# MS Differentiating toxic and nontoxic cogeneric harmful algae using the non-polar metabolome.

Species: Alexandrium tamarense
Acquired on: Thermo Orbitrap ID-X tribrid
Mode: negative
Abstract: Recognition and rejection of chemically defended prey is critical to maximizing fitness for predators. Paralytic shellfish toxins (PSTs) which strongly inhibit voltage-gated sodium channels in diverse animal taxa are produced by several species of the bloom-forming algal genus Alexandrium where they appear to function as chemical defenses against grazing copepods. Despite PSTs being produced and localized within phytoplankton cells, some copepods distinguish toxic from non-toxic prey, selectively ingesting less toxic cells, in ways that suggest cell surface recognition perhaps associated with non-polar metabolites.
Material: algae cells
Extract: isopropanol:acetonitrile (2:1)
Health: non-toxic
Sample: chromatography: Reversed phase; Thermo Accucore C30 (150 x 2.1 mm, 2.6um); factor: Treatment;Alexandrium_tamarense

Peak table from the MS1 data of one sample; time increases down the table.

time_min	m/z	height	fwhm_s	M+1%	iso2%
4.07	1003.583	2.2e5	5	49	-
4.07	1479.091	1.1e5	4	83	66
4.07	925.567	8.0e4	3	50	-
4.07	724.480	1.7e5	6	47	-
4.07	1221.783	1.1e5	4	81	-
4.07	957.565	9.5e4	6	46	-
4.07	561.419	8.9e4	4	-	-
4.08	1030.522	1.3e5	5	80	-
4.08	549.526	1.1e5	6	50	-
4.09	815.496	2.0e5	4	67	-
4.09	912.582	1.5e5	5	-	-
4.09	882.559	1.4e5	4	45	-
4.09	796.595	8.8e4	4	52	-
4.09	745.482	8.2e4	13	-	-
4.09	283.001	7.8e4	35	-	-
4.10	1059.555	9.6e4	3	53	-
4.10	1041.545	8.5e4	6	-	-
4.11	861.502	2.5e5	4	40	12
4.11	731.489	1.9e5	4	53	-
4.11	719.466	1.4e5	15	46	64
4.11	701.500	1.2e5	4	65	-
4.11	845.467	1.1e5	5	-	-
4.11	661.468	9.1e4	4	66	-
4.11	527.412	7.4e4	4	-	-
4.11	351.008	7.4e4	14	-	-
4.12	775.496	3.6e5	4	53	-
4.12	1014.527	2.2e5	4	74	31
4.12	1009.591	1.7e5	4	80	-
4.12	750.496	1.5e5	4	56	-
4.12	495.454	1.2e5	6	-	-
4.12	159.975	1.2e5	13	-	-
4.13	821.542	3.2e5	5	-	-
4.13	852.548	7.6e4	3	-	-
4.13	774.500	7.4e4	4	-	-
4.14	767.532	2.4e5	5	51	-
4.15	733.502	3.1e5	4	40	-
4.15	1034.525	1.6e5	3	83	-
4.15	938.531	1.5e5	4	62	-
4.15	259.002	1.3e5	25	-	-
4.15	1059.592	1.1e5	4	76	-
4.16	889.549	3.4e5	4	63	20
4.16	892.541	2.8e5	4	58	24
4.16	759.518	2.6e5	7	51	-
4.16	825.546	2.1e5	5	-	-
4.16	814.525	1.7e5	4	-	-
4.16	776.532	1.5e5	4	52	-
4.16	1600.077	1.2e5	3	84	57
4.16	632.489	1.1e5	4	-	-
4.16	645.450	1.0e5	16	42	-
4.16	551.034	9.5e4	16	-	-
4.16	545.026	8.6e4	16	-	-
4.16	1042.548	7.2e4	7	-	-
4.16	418.996	7.1e4	31	-	-
4.17	936.515	2.3e5	4	51	-
4.17	858.610	2.3e5	5	64	-
4.17	812.509	2.1e5	4	58	37
4.17	636.476	1.8e5	5	42	38
4.17	600.499	9.0e4	7	47	-
4.18	760.483	2.0e5	5	58	-
4.18	762.508	1.7e5	4	54	-
4.19	368.999	7.4e4	19	-	-
4.19	856.511	7.5e4	4	-	-
4.20	870.610	2.3e5	4	59	-
4.20	764.568	1.6e5	2	-	-
4.20	861.559	9.9e4	6	-	-
4.20	583.414	9.1e4	2	-	-
4.20	1000.635	8.2e4	4	-	-
4.21	800.545	2.3e5	4	44	21
4.21	849.585	2.3e5	5	46	-
4.21	906.556	1.7e5	3	50	-
4.21	839.555	1.2e5	4	36	-
4.21	870.592	7.4e4	4	-	-
4.22	792.561	2.2e5	4	40	-
4.22	821.542	2.1e5	5	-	-
4.22	838.551	1.3e5	4	-	-
4.22	917.572	1.2e5	4	63	-
4.22	813.490	1.2e5	4	-	-
4.22	946.549	1.0e5	5	68	-
4.22	537.018	9.4e4	18	-	-
4.22	714.544	8.0e4	3	46	-
4.22	924.551	7.2e4	4	63	-
4.23	734.467	1.3e5	3	-	-
4.23	830.615	1.1e5	5	53	-
4.23	908.611	9.9e4	4	72	-
4.23	351.008	8.3e4	6	-	-
4.23	765.572	8.3e4	4	-	-
4.23	610.460	7.5e4	3	-	-
4.24	688.477	2.9e5	4	45	-
4.24	701.480	2.8e5	4	50	-
4.24	1231.716	9.1e4	3	87	-
4.25	917.544	3.2e5	4	64	21
4.25	690.531	1.7e5	4	54	-
4.25	495.454	1.1e5	6	-	-
4.25	574.484	9.9e4	4	-	-
4.25	173.435	9.4e4	12	-	-
4.25	846.609	8.9e4	7	-	-
4.26	832.616	3.8e5	4	48	14
4.26	675.464	1.9e5	5	45	-
4.26	822.470	1.8e5	7	41	-
4.26	697.460	1.7e5	5	63	41
